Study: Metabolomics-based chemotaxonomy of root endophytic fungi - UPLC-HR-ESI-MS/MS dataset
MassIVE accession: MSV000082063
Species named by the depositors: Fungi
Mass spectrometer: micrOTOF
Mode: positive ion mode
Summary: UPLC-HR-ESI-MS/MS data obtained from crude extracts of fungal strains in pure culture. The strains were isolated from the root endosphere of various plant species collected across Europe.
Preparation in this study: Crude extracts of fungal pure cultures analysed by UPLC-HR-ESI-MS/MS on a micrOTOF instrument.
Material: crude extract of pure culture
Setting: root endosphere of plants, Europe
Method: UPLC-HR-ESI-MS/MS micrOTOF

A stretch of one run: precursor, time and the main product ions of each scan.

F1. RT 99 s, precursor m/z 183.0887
moz = [181.089, 181.081, 181.072, 181.064, 139.054, 138.037, 133.069, 133.062, 133.054, 125.033, 122.082, 122.075, 121.074, 119.070, 115.078, 115.071, 114.092, 114.085, 109.094, 108.069, 107.081, 107.048, 107.041, 102.961, 102.955, 97.971, 97.965, 97.959];
rel = [49, 94, 100, 48, 25, 28, 30, 28, 23, 23, 24, 26, 27, 30, 27, 25, 31, 23, 23, 24, 24, 29, 31, 22, 23, 37, 46, 28];

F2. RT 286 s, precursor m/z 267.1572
moz = [208.102, 207.104, 182.099, 175.073, 167.066, 147.082, 139.077, 137.062, 137.039, 133.084, 132.082, 121.088, 119.084, 117.062, 109.061, 107.087, 107.048, 105.073];
rel = [57, 75, 31, 38, 33, 29, 50, 39, 33, 30, 42, 39, 100, 43, 63, 39, 37, 79];

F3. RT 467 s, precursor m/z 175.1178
moz = [146.060, 143.059, 141.076, 137.054, 129.077, 128.055, 120.070, 118.060, 115.050, 114.092, 110.032, 105.060, 100.082, 100.075, 100.069, 100.063];
rel = [17, 22, 21, 26, 26, 26, 23, 27, 30, 47, 16, 21, 49, 94, 100, 48];

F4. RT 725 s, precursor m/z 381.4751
moz = [371.198, 325.185, 281.245, 279.247, 279.204, 270.028, 253.184, 243.071, 238.156, 230.207, 199.014, 197.128, 181.106, 174.124, 159.111, 137.129, 133.062, 131.062, 127.015, 102.119, 97.099, 97.093, 95.088, 95.082, 95.076];
rel = [28, 33, 25, 46, 42, 29, 33, 25, 28, 33, 51, 29, 29, 35, 30, 37, 39, 23, 29, 100, 29, 34, 34, 49, 33];
